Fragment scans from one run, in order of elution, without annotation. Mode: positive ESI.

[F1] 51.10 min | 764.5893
184.0734:100 185.0771:16 327.1541:5 580.5292:3 582.4236:4 624.5039:8 667.4575:46

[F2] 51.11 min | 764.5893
183.9355:5 578.6579:3 579.6452:3 580.5767:10 624.5963:11 667.5154:20 706.6552:12 707.5914:100 747.5516:3

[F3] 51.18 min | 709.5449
183.9931:100 184.9838:36 185.9701:24

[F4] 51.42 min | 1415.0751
706.6708:54 707.6621:100 708.6564:79 709.6368:19 720.6782:7 721.7028:17 722.6721:12 890.7728:5 891.7324:8 1355.0002:4

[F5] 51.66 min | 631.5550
163.1249:19 267.2859:18 268.2597:19 271.2692:16 289.3155:23 290.2779:22 345.3443:69 346.3599:100 347.3533:18 556.6487:19

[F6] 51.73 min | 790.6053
184.0039:23 603.6699:7 604.6723:12 605.6532:76 649.6177:47 692.5836:8 732.6305:100 772.7059:7

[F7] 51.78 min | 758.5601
184.0347:100 185.0192:15 185.9947:5 698.5980:10 699.6274:5

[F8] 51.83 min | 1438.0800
706.6187:90 707.6040:3 720.6312:12 732.6201:100 733.5891:5 746.6217:14 889.6482:6 915.6492:6 1379.0522:5

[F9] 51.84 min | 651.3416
165.1085:2 277.2234:13 295.2343:100 321.9943:54 341.3008:9 591.4647:3 595.4969:3 632.3766:4 633.6087:25 634.3347:92

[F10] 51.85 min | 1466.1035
732.7639:62 733.6882:100 734.6096:57 746.6730:8 747.6751:15 748.6687:9 915.7902:3 916.7335:5 917.7330:4 1407.0974:6

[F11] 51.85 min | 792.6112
146.9819:9 184.0733:100 185.0770:10 186.0774:4 587.5041:4 609.4849:19 651.5266:5 733.4772:10

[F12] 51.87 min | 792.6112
183.9769:9 605.7078:3 607.6980:10 609.5816:7 651.6556:13 733.5682:49 734.6449:100 754.5970:3 774.6755:5

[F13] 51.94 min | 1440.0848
98.9840:4 124.9999:12 184.0733:100 185.0770:11

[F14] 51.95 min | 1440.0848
706.6144:80 707.6057:87 708.5894:18 720.6113:12 721.5994:13 732.6342:84 733.6193:100 734.5819:22 746.6398:13 747.6346:15

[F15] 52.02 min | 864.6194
522.5303:8 540.5805:100 653.6992:7 679.5699:18 701.8021:3 702.6884:9 763.5667:2 805.7206:2 806.6082:28 846.7319:4

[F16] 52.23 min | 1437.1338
705.6609:64 719.6804:4 732.6176:100 746.6545:9 888.6694:2 915.6610:96 916.5101:4

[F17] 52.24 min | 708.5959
124.9998:3 184.0734:100 185.0771:32 186.0779:22 187.0815:2

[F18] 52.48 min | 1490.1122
732.6182:86 733.4105:2 746.6477:12 758.6141:100 772.6569:14 915.6730:5 941.6592:5 1431.0723:6

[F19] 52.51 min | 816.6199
184.0451:23 629.6736:15 630.7198:21 631.6942:100 633.6063:10 718.6959:17 757.6197:36 758.7577:25 798.8304:7 799.7772:9

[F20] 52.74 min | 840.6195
629.6320:4 641.6744:3 653.6768:9 654.6401:16 655.6022:100 781.7910:4 782.6508:48 822.6298:4

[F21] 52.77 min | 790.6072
183.9669:94 524.3510:9 591.5776:19 603.6732:5 604.6479:9 605.6007:88 649.5209:15 692.5594:18 730.5510:7 732.5921:100

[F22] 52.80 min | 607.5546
247.2037:19 248.1996:21 249.2394:13 265.2200:98 266.2097:100 267.2082:47 268.2304:36 321.3022:20 322.2928:26 532.5784:24

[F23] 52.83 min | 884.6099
476.4252:19 504.3632:36 602.4760:21 605.6941:19 606.6863:18 630.3124:20 782.9525:23 824.6390:100 826.6902:25 866.8727:69

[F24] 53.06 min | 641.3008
249.2440:5 267.2139:72 340.0120:32 622.7721:5 624.2153:100

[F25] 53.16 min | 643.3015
267.2157:53 268.2180:19 269.3072:20 340.0071:11 341.1602:5 342.0366:22 359.3958:5 624.6642:7 625.7142:25 626.3282:100

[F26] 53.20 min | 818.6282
183.9400:50 606.6906:36 607.6595:94 633.6650:100 635.5978:24 720.5453:22 759.5717:91 760.6539:70 780.6835:32 800.7271:35

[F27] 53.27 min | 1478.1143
720.6658:84 721.6693:83 734.7067:13 735.7169:13 758.6732:92 759.6749:100 772.7218:14 773.7183:13 942.7128:6 1420.0967:10

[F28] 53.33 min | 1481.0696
720.6890:44 721.6542:75 722.5833:75 723.6652:20 735.6970:13 758.6025:24 759.6544:56 760.6039:100 761.6703:38 773.7761:19

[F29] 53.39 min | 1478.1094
720.6497:86 734.6914:13 746.7094:2 758.6719:100 772.7065:16 903.7034:6 941.7285:5 1419.2678:6

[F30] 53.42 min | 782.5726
184.0241:100 184.8460:2 598.5869:5 599.5944:3 721.7890:4 722.6077:30 723.5604:16

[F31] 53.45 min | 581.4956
267.2533:15 279.2165:100 283.0332:11 489.5498:12 507.5385:6 523.5310:6 525.2932:11 562.7441:8 563.5250:39 564.4974:7

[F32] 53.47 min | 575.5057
134.9709:15 149.0653:9 219.1240:12 237.1527:74 247.1712:20 265.1968:100 293.1923:12 321.3356:17 501.5201:21 557.5145:18

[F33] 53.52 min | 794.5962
183.9774:100 184.9870:19 185.9493:6 651.5864:9 652.6747:4 653.6013:34 712.5784:11 735.5393:4 751.6500:3 776.6686:2

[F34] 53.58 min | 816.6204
183.9946:14 605.6424:65 629.6866:6 630.7245:12 631.6642:100 718.5628:20 757.0643:9 757.6873:28 758.6954:23 798.7388:6

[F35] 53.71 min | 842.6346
184.0079:91 631.7859:4 655.7759:10 656.7314:15 657.6991:100 744.8495:3 782.8522:6 783.7101:11 784.7683:46 824.7582:9

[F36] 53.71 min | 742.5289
95.0854:3 146.9819:9 184.0734:100 313.2739:9 314.2775:12 315.2801:6 537.4875:4 559.4696:5 600.5065:3 601.5101:22

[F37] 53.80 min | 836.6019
183.9758:91 184.9687:20 185.9527:8 629.6761:2 651.5969:100 738.6373:4 749.5903:5 754.6445:4

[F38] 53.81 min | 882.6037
184.0735:100 308.0038:19 308.0654:7 478.3319:12 502.3302:40 504.3452:19 601.5205:13 763.4639:7 795.4933:30 822.5518:11

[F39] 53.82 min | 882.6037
502.4907:28 504.4659:18 600.4429:15 626.3952:11 795.7110:32 821.8521:11 822.6266:100 823.6039:42 824.6809:10 864.6994:33

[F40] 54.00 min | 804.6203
183.9767:3 605.6289:100 621.5750:4 649.6051:15 744.7733:5 745.5833:31 746.6461:77 761.5930:3

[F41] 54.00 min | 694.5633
124.9999:3 184.0734:100 185.0771:25 186.0778:10

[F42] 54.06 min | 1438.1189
690.6982:5 691.8612:9 692.6941:100 706.7300:12 746.6755:82 747.6918:8 760.6874:17 875.7382:3 929.7390:12 1379.1814:5

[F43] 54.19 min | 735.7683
184.0734:100 185.0770:21 186.0780:6 368.3891:32

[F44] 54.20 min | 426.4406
268.1669:12 296.3279:15 298.3501:12 338.3596:13 356.4328:18 366.3138:23 390.4634:11 396.4699:26 408.3922:100 409.3257:57

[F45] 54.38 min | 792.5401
184.0382:24 606.7010:3 607.6931:10 651.6341:100 652.2960:3

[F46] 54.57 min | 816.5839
183.9963:100 550.3737:15 605.6401:6 631.6585:51 675.6824:9 755.6013:4 756.6086:43 757.5819:67 772.5859:4 773.5682:6

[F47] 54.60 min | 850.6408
221.9971:5 566.3094:4 651.6200:100 665.6974:7 729.6479:14 749.6273:10 768.6342:22 791.8004:4 792.6520:6 832.6732:4

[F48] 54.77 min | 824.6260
183.9675:38 185.0812:9 625.6292:43 639.6322:100 683.7094:6 742.6395:25 765.7850:20 766.6821:53 806.6706:7 807.7445:6

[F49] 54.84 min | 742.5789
184.0394:57 502.4365:3 601.6465:100 681.6547:2 682.6221:23 683.5936:11

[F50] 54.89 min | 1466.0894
719.6665:46 720.6216:37 731.6294:32 732.6604:100 734.6205:87 735.6265:41 746.6780:33 748.6035:31 917.5522:41 918.6636:60

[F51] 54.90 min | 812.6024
183.9590:100 184.9472:19 185.9621:4 207.8887:12 605.5839:10 627.5760:9 689.4848:6 714.6805:7 725.5501:11 753.5825:8

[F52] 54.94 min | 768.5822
183.9876:100 184.9627:11 185.9522:2 527.3802:4 626.5930:3 627.5562:12 708.5635:5 709.5343:10

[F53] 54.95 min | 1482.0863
716.6604:49 717.7604:63 734.8894:26 735.8363:23 747.7712:30 748.7371:27 749.7137:24 766.7673:100 767.6967:75 1116.8254:23

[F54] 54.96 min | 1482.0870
716.6587:64 734.7147:70 735.6780:95 736.7447:54 746.7317:96 747.7698:100 748.7758:92 764.7361:22 766.6556:91 780.8444:20

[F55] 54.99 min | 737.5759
124.9999:2 184.0735:100 185.0771:36 186.0779:27 187.0816:3

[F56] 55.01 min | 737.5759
183.9603:100 184.9704:42 185.9668:29 186.9773:3

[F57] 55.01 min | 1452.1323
716.6417:3 717.7966:8 718.6232:100 732.6544:12 734.6122:66 735.5901:5 748.6018:14 901.5679:4 917.6141:9 1393.1097:4

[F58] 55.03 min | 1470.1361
734.7422:61 735.6990:100 736.6695:53 748.7164:9 749.7041:15 750.6925:8 917.7404:3 918.7701:7 919.7595:5 1411.2542:6

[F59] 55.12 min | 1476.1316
716.6289:18 734.6358:94 742.6517:100 748.6306:13 756.6731:13 760.6620:20 774.7511:2 917.6996:9 925.6992:5 1417.1018:6

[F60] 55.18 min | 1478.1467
717.8635:5 718.6863:100 732.6703:12 734.6769:20 743.8057:5 744.7117:33 760.6714:74 774.6884:16 943.7415:11 1419.1564:8

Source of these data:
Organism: Homo sapiens
Mass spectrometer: LTQ Orbitrap Velos
Preparation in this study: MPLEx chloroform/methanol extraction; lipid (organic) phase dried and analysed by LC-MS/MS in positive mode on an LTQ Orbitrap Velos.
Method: lipidomics, positive mode
Time: 12 hours
Treatment: mock infection
Material: Calu-3 2B4 cells
Project: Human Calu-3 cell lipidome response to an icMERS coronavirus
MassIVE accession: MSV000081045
